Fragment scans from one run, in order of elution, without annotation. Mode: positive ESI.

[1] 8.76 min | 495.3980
495.3979, 100
226.9487, 13
123.1213, 9
158.9660, 9
223.0040, 8
90.9830, 8
398.1810, 7
182.9703, 7
275.1699, 7
493.3781, 7

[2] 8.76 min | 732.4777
698.4799, 100
698.9797, 70
226.9502, 40
699.4781, 25
730.5228, 24
729.5234, 24
697.4762, 17
430.9023, 16
699.9901, 16
337.0954, 15

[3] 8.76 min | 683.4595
683.4611, 100
681.4797, 39
401.2274, 34
267.1194, 24
680.5225, 21
402.2271, 17
660.4620, 17
271.9238, 16
226.9597, 14
243.9361, 13

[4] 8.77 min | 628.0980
628.0916, 100
625.4366, 22
625.4855, 21
345.2008, 20
317.1652, 18
626.4852, 18
318.1983, 18
226.9472, 16
319.1998, 15
505.7916, 14

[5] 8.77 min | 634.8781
226.9501, 100
158.9604, 56
362.9223, 48
631.4578, 36
265.9714, 23
632.4307, 23
632.4820, 21
632.9542, 19
632.1690, 17
430.9144, 17

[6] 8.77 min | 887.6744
887.6682, 100
885.6518, 38
885.6381, 25
631.4185, 24
885.6154, 22
164.9166, 19
226.9542, 18
632.4014, 18
265.9646, 17
365.1337, 16

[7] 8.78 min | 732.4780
698.9866, 100
698.4807, 78
699.4845, 43
226.9544, 25
729.5265, 23
362.9288, 17
699.9886, 17
730.5136, 14
728.5046, 13
709.4723, 12

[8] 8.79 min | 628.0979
628.0950, 100
345.2014, 25
317.1699, 19
590.7398, 13
622.9695, 13
625.4724, 12
625.4361, 12
346.2109, 11
273.1225, 10
624.4700, 10

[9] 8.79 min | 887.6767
887.6742, 100
631.4193, 18
885.6413, 17
226.9491, 16
632.4236, 14
886.1381, 13
158.9661, 13
545.4268, 12
619.4012, 11
843.5743, 11

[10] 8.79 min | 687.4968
685.4960, 100
685.4431, 73
684.4716, 47
683.9617, 40
402.2357, 26
214.1549, 22
683.4666, 18
401.2290, 17
379.2528, 14
429.2493, 13

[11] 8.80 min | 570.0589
570.0579, 100
226.9532, 30
158.9626, 20
261.1419, 20
119.0886, 14
320.9967, 12
397.3767, 12
280.1172, 11
309.1657, 11
568.3896, 11

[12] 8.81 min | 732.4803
698.4862, 100
698.9877, 70
699.4860, 44
226.9522, 41
699.9879, 20
729.5356, 16
730.5394, 16
699.2215, 10
475.3064, 10
715.4791, 9

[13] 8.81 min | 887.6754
887.6766, 100
885.6547, 32
631.4079, 17
884.6707, 16
884.5759, 16
629.4119, 15
451.2858, 13
487.2976, 13
747.5093, 13
277.1808, 12

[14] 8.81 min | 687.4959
685.5013, 100
685.4393, 96
684.4716, 79
173.1573, 66
401.2304, 64
683.9611, 46
403.2415, 45
684.9866, 43
231.1957, 43
617.4131, 43

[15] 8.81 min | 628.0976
628.1003, 100
624.4174, 10
625.4733, 10
624.4623, 9
373.2337, 9
625.9457, 8
625.4314, 8
265.9709, 8
590.4061, 8
457.3807, 7

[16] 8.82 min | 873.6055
873.6031, 100
226.9515, 24
844.5945, 24
265.9665, 23
870.6354, 22
843.5937, 20
844.1053, 19
871.6021, 18
420.9059, 18
363.9305, 14

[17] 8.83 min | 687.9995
685.4862, 100
685.4326, 95
686.4385, 93
226.9525, 59
684.5416, 51
686.4911, 47
365.1389, 46
231.1924, 45
485.3579, 45
403.2501, 43

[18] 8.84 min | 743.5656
743.5604, 100
741.5283, 35
469.9255, 18
265.9611, 17
226.9498, 15
158.9646, 13
485.2890, 12
441.1037, 11
332.9167, 11
401.9376, 10

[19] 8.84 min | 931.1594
931.1536, 100
928.6368, 20
265.9629, 19
226.9495, 17
927.6437, 16
928.7090, 14
862.3820, 10
853.6042, 9
912.0056, 8
769.8074, 8

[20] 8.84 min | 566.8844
226.9514, 100
362.9276, 34
564.4344, 29
158.9635, 26
226.9870, 16
563.5001, 14
315.1886, 14
563.4274, 13
430.9169, 12
109.8823, 11

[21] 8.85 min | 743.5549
743.5657, 100
487.3252, 27
741.5622, 27
741.5128, 24
265.9583, 19
485.2813, 19
728.4757, 16
129.9860, 15
226.9469, 15
141.0794, 13

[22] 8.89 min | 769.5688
226.9523, 100
767.5995, 49
746.8221, 41
698.9846, 39
767.5263, 37
362.9260, 29
430.9102, 27
766.9781, 26
746.4962, 25
498.9001, 23

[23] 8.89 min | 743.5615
743.5539, 100
265.9596, 38
741.5151, 31
226.9491, 31
485.2828, 18
537.9137, 17
197.9714, 14
129.9871, 13
705.4771, 12
740.5778, 11

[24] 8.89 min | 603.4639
319.1865, 100
603.4667, 28
129.9892, 25
320.1910, 21
601.4576, 18
318.1705, 15
129.9456, 14
431.2604, 14
319.0903, 14
135.0774, 14

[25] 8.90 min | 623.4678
211.0944, 100
623.4681, 76
395.3739, 23
199.1501, 20
396.3677, 19
151.1485, 16
621.4824, 15
212.0991, 12
92.8849, 12
123.1202, 12

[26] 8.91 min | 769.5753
226.9518, 100
769.5790, 93
767.5959, 57
362.9292, 43
158.9645, 34
487.2646, 26
511.2908, 23
485.3390, 22
430.9143, 20
767.0689, 20

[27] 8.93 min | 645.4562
233.0768, 100
361.2347, 49
643.4677, 39
643.7497, 36
628.4236, 29
90.9778, 28
305.1904, 28
389.2288, 28
409.9025, 28
390.2410, 27

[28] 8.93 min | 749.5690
749.5718, 100
709.3763, 52
746.5118, 47
747.5024, 38
711.3777, 33
748.0414, 33
747.5613, 29
710.3936, 27
745.5126, 26
226.9487, 25

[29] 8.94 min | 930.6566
930.6563, 100
927.7017, 25
928.6483, 23
927.6846, 21
928.6985, 21
265.9703, 14
158.9653, 14
362.9336, 13
226.9509, 12
902.6114, 12

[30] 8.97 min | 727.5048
727.5021, 100
725.1610, 21
725.5705, 17
725.4954, 17
724.8481, 16
686.4286, 15
685.4315, 13
698.4835, 12
226.9467, 11
708.5768, 11

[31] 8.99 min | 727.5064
727.5086, 100
724.8293, 11
685.4417, 9
725.1687, 8
226.9496, 7
725.5179, 6
686.4349, 5
702.4723, 4
725.7241, 4
702.1567, 4

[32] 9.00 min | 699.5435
699.5367, 100
158.9651, 28
226.9500, 19
401.2265, 17
697.5129, 14
90.9796, 13
630.5280, 12
445.2407, 11
696.4815, 11
417.2216, 11

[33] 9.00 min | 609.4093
609.4099, 100
607.4350, 22
265.9627, 20
606.4596, 15
158.9715, 15
607.4883, 15
226.9483, 12
544.2335, 10
571.4339, 10
589.4033, 10

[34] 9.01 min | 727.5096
727.5076, 100
725.1744, 7
725.5059, 7
724.8358, 4
685.4353, 4
686.4327, 4
705.7993, 3
724.1399, 3
725.8324, 3
723.5954, 3

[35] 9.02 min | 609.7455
609.7426, 100
265.9655, 20
589.3978, 13
607.4389, 13
606.5638, 12
573.9186, 12
584.3987, 12
270.9785, 11
540.3679, 11
267.1200, 11

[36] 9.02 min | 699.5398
699.5414, 100
226.9520, 75
417.2224, 48
158.9633, 27
697.4976, 26
311.2938, 16
362.9324, 14
444.2765, 13
697.5832, 11
401.2271, 11

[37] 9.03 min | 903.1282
903.1244, 100
430.9191, 24
226.9511, 22
901.6099, 21
589.4485, 15
362.9263, 15
900.7060, 14
566.8914, 14
899.6529, 14
770.8336, 13

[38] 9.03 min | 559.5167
559.5104, 100
343.2049, 15
282.2723, 14
162.7978, 14
295.2573, 13
282.9543, 13
556.4420, 13
263.1729, 13
557.4091, 12
274.1893, 12

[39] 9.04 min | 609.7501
609.7460, 100
607.5007, 13
226.9548, 12
607.4656, 11
267.1560, 10
325.1995, 10
200.9526, 9
589.7462, 7
216.9268, 7
606.4630, 6

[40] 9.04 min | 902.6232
902.6258, 100
899.6382, 39
226.9485, 28
559.5169, 27
362.9253, 26
430.9149, 25
900.6208, 19
566.8949, 18
365.1352, 16
560.5270, 13

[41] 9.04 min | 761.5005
727.5071, 100
728.0085, 67
728.5047, 33
226.9487, 18
759.5964, 16
729.0195, 13
488.8723, 11
726.5112, 10
759.5484, 10
758.5596, 9

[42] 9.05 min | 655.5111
655.5104, 100
653.5549, 13
653.0910, 8
304.9642, 7
345.1989, 6
339.3071, 6
361.2457, 6
652.7607, 6
653.4163, 6
181.9478, 6

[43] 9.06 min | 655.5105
655.5109, 100
653.5397, 16
158.9641, 11
652.4894, 8
633.0978, 7
361.2280, 7
388.2859, 7
148.9894, 6
226.9482, 6
359.2224, 6

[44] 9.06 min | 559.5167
559.5133, 100
263.1568, 26
557.4413, 21
253.0557, 15
255.0525, 14
524.3373, 14
217.0764, 13
249.1409, 12
457.3378, 12
226.9541, 12

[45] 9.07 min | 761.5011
727.5111, 100
728.0085, 55
728.5163, 25
758.5862, 18
226.9539, 17
729.0189, 17
759.5436, 16
758.5494, 13
759.5704, 13
759.5865, 12

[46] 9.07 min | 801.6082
226.9524, 100
799.6211, 48
799.5460, 46
798.5945, 45
780.5037, 44
362.9267, 43
780.8622, 42
430.9089, 40
566.8870, 37
797.6001, 37

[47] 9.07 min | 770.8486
226.9506, 100
158.9661, 32
767.5542, 31
768.5688, 24
430.9187, 21
485.2805, 19
265.9637, 18
362.9225, 15
707.5665, 14
486.2909, 14

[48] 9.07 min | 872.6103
872.6155, 100
226.9503, 40
869.6251, 32
362.9346, 30
430.9165, 25
559.5066, 23
265.9585, 16
469.9267, 16
870.6453, 15
566.9017, 15

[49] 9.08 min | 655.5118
655.5128, 100
653.4957, 26
652.5182, 20
652.7835, 19
345.2073, 18
361.2291, 14
483.3597, 14
507.4421, 13
652.4471, 13
610.4052, 12

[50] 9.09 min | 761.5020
727.5096, 100
728.0065, 75
728.5100, 58
759.5511, 29
758.5775, 20
226.9526, 19
729.0174, 16
421.2274, 10
758.5065, 9
217.0767, 9

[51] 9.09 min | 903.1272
903.1234, 100
226.9506, 34
899.6347, 27
430.9082, 23
559.5134, 21
498.9021, 19
899.6981, 18
900.6697, 17
559.4274, 14
560.5116, 14

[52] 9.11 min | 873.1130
873.1120, 100
226.9514, 47
469.9310, 46
869.6007, 30
430.9167, 23
498.9090, 23
870.6644, 22
869.6415, 21
537.9102, 17
401.9433, 17

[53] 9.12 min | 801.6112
799.5892, 100
799.6172, 79
226.9491, 48
799.5755, 43
780.8820, 41
797.5952, 39
800.0085, 37
419.0427, 35
478.1786, 34
284.9922, 34

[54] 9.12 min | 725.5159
685.4301, 100
723.5896, 98
725.5053, 96
226.9576, 83
722.5970, 58
723.5157, 56
723.9991, 56
365.1345, 52
722.5123, 52
723.6371, 49

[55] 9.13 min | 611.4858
611.4890, 100
609.4140, 50
609.7398, 34
589.7294, 22
609.4623, 11
537.9775, 11
90.9781, 11
331.1967, 11
313.1947, 10
609.9153, 9

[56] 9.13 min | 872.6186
872.6183, 100
226.9512, 43
430.9159, 36
870.5889, 22
265.9619, 19
869.6315, 18
801.5908, 16
615.4229, 15
158.9682, 14
294.9319, 13

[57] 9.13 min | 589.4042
589.4026, 100
587.4681, 27
587.5485, 23
519.3785, 19
377.2272, 16
575.3839, 16
186.1407, 16
273.1803, 16
587.4233, 15
493.3119, 15

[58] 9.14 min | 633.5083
226.9498, 100
631.4860, 35
609.7218, 32
317.1744, 20
158.9648, 19
347.2178, 17
186.8929, 17
362.9362, 17
139.0732, 16
516.2292, 16

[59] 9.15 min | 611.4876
611.4886, 100
609.7480, 47
609.4176, 27
609.4601, 16
329.2164, 12
546.4614, 11
271.0127, 9
205.0807, 9
139.0805, 8
197.1121, 8

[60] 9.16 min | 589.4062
589.4056, 100
587.4705, 44
587.5933, 23
587.4319, 21
587.5444, 21
587.4419, 19
365.1436, 19
518.3764, 19
587.3668, 16
586.8946, 16

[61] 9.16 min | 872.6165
872.6219, 100
870.6616, 24
869.6191, 20
226.9497, 18
869.6339, 16
430.9182, 15
870.6188, 14
737.5771, 12
265.9672, 10
469.9249, 10

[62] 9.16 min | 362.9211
158.9637, 100
226.9534, 91
226.9857, 33
163.0018, 32
361.2766, 29
254.1021, 28
198.0009, 28
141.0479, 27
316.1726, 25
360.3429, 25

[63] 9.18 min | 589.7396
589.7411, 100
587.3875, 16
587.9633, 14
249.1476, 12
277.1484, 11
449.4427, 11
236.8045, 11
535.3609, 10
453.2279, 10
587.5582, 10

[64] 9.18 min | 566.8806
226.9516, 100
158.9642, 47
563.4455, 13
564.4324, 12
362.9280, 11
272.1853, 10
164.9136, 9
225.8927, 9
564.8955, 9
129.9862, 9

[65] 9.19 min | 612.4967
609.4129, 100
609.7505, 91
612.4904, 78
610.0794, 60
329.2044, 32
589.7465, 30
330.2103, 28
589.4044, 27
226.9502, 24
610.4850, 22

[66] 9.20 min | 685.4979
401.2280, 100
402.2288, 32
685.5057, 27
403.2377, 22
683.5369, 15
427.2466, 12
304.9666, 12
200.1874, 11
429.2813, 11
195.0552, 11

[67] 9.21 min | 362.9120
158.9604, 100
243.0968, 36
226.9538, 21
269.0885, 20
109.0642, 17
159.9678, 16
293.1719, 16
330.7635, 16
146.9159, 16
158.9882, 16

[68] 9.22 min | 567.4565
567.4547, 100
158.9640, 45
226.9531, 24
362.9199, 12
227.9577, 11
224.9384, 11
295.0269, 10
501.3787, 10
72.8953, 9
129.9793, 9

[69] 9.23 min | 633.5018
226.9497, 100
158.9612, 54
631.4802, 37
633.5042, 36
631.4458, 31
630.4600, 29
318.1860, 23
631.5259, 22
314.0760, 18
120.1127, 18

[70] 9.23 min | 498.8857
226.9498, 100
158.9650, 58
227.9512, 22
265.9555, 22
405.8402, 16
432.3005, 14
197.1520, 13
180.9934, 13
231.0938, 12
75.9920, 12

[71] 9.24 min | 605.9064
226.9480, 100
319.1862, 51
603.4437, 50
129.9860, 47
158.9649, 42
265.9622, 38
365.1462, 24
130.9946, 19
603.9174, 17
602.4131, 17

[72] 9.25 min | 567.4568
567.4575, 100
226.9519, 39
158.9629, 23
565.4216, 20
61.0129, 13
450.0474, 12
272.7155, 11
430.2986, 11
198.9911, 11
286.2242, 11

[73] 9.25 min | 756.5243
756.5221, 100
265.9666, 15
226.9552, 13
420.8811, 11
430.9162, 11
753.5892, 10
754.4962, 9
754.5833, 9
754.5419, 9
740.9612, 8

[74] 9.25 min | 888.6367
888.6468, 100
226.9473, 35
886.6099, 33
885.6402, 28
884.6684, 26
440.9440, 22
158.9623, 18
237.1153, 18
470.9423, 18
566.8884, 18

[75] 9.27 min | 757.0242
757.0263, 100
755.5234, 21
754.4794, 18
754.1885, 10
727.5114, 9
736.1490, 9
733.4984, 8
728.0015, 8
401.9402, 8
265.9622, 7

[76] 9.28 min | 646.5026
643.4293, 100
608.4196, 80
644.1087, 59
644.4740, 46
361.2319, 45
628.0768, 43
226.9541, 39
129.9853, 36
265.9578, 36
627.9274, 33

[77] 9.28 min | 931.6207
929.6747, 100
929.6569, 87
928.6254, 86
866.6654, 66
226.9501, 64
927.7026, 63
928.7048, 51
158.9635, 38
265.9582, 37
928.7759, 37

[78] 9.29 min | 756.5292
756.5295, 100
265.9621, 8
753.5634, 6
736.4813, 6
226.9509, 4
430.9126, 4
274.1985, 3
507.2679, 3
754.0276, 3
401.9357, 3

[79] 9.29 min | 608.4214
608.4207, 100
265.9652, 15
129.9850, 14
605.4854, 13
267.1563, 10
589.4144, 10
165.9569, 9
373.1632, 8
294.9368, 8
578.4113, 8

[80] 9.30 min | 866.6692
866.6711, 100
226.9533, 65
265.9612, 23
129.9888, 20
294.9388, 20
613.3912, 19
356.2428, 17
362.9377, 17
158.9871, 16
611.3954, 16

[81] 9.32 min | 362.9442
158.9634, 100
226.9535, 75
243.1048, 56
226.9798, 50
361.2492, 36
250.9581, 31
214.0383, 27
332.2077, 27
277.1588, 25
348.1867, 25

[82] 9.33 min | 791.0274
756.5344, 100
757.0349, 80
757.5335, 49
226.9560, 30
758.5453, 28
789.0663, 27
787.5784, 18
430.9120, 16
362.9216, 16
730.4225, 16

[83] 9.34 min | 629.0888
629.0884, 100
317.1725, 30
626.7417, 12
625.5026, 11
626.5154, 11
319.2318, 10
123.0444, 10
349.9971, 9
626.4526, 8
290.1400, 8

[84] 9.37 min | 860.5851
792.5988, 100
793.5988, 53
858.6792, 38
857.6625, 31
794.5992, 30
104.9909, 21
129.9866, 18
226.9505, 18
265.9677, 16
856.6749, 16

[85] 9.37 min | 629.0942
629.0917, 100
317.1708, 51
626.5125, 17
625.5041, 16
623.5223, 16
319.1879, 15
158.9634, 15
627.5072, 12
627.1741, 12
347.2112, 12

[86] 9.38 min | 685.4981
401.2279, 100
402.2345, 28
685.4997, 27
403.2391, 18
682.4705, 17
129.9934, 13
361.2331, 12
683.4869, 12
399.2119, 11
377.2352, 11

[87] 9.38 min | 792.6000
792.6031, 100
757.0301, 31
756.5353, 30
757.5308, 15
758.0293, 10
226.9577, 6
376.3249, 5
789.0761, 5
790.1328, 4
132.8917, 4

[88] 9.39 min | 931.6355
931.6489, 100
929.6649, 55
226.9526, 28
866.6614, 27
928.6940, 26
793.5938, 24
792.6097, 23
927.6993, 23
265.9635, 23
928.6421, 18

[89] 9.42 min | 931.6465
931.6526, 100
929.6638, 64
927.6741, 34
226.9479, 34
365.1275, 33
587.5565, 32
793.6121, 31
792.5908, 29
928.6678, 29
792.6577, 25

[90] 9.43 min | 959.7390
959.7365, 100
158.9656, 26
931.6690, 24
226.9496, 24
265.9649, 21
647.4193, 21
956.7258, 20
957.7162, 19
631.4170, 18
265.9913, 16

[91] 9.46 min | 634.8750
226.9527, 100
158.9646, 21
365.1283, 18
227.9567, 17
575.7785, 17
158.9980, 16
129.9838, 16
184.0814, 15
265.9504, 15
267.1364, 14

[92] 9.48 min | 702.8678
226.9507, 100
362.9266, 39
430.9149, 28
158.9670, 20
265.9608, 20
363.9208, 16
363.2430, 14
667.4797, 11
294.9414, 11
566.8760, 10

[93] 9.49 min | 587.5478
587.5515, 100
585.4467, 26
226.9469, 22
487.3172, 16
158.9640, 16
118.9740, 16
236.9872, 16
265.9674, 15
585.2542, 14
375.0930, 14

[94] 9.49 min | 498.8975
226.9514, 100
158.9632, 69
362.9266, 13
227.9569, 13
93.0262, 12
320.8586, 11
154.8641, 10
181.0825, 9
250.8776, 9
160.9685, 9

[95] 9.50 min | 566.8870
226.9484, 100
158.9620, 64
564.7209, 13
228.9523, 12
90.9717, 11
282.2957, 11
243.0644, 10
366.1491, 10
108.9272, 9
311.3369, 9

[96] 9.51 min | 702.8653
226.9517, 100
158.9642, 57
362.9254, 11
699.4448, 10
389.2212, 10
294.9321, 9
323.1447, 8
683.4462, 8
700.4904, 8
305.0916, 8

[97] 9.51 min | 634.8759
226.9507, 100
158.9624, 46
430.8920, 15
278.9566, 12
90.9771, 11
162.9443, 10
178.7932, 10
281.0129, 10
200.9534, 10
51.9558, 9

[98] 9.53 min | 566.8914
226.9507, 100
158.9628, 40
282.2816, 20
362.9165, 12
371.1872, 11
104.9713, 10
356.0851, 10
299.2895, 10
159.9839, 9
310.3181, 9

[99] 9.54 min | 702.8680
226.9520, 100
158.9650, 48
362.9285, 19
430.9161, 10
124.0882, 8
227.0323, 8
583.7409, 8
294.9427, 8
680.7807, 8
700.5729, 8

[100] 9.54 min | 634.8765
226.9515, 100
158.9641, 45
226.9884, 10
69.9649, 10
227.9571, 10
362.9262, 9
90.9798, 9
624.1046, 8
632.0883, 7
349.2362, 7

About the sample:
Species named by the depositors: Homo sapiens
MS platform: maXis
Study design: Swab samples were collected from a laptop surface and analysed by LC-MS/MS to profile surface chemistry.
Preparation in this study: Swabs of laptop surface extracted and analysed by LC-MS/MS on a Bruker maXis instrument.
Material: laptop surface swab
Setting: laptop surface
Project: laptop v3
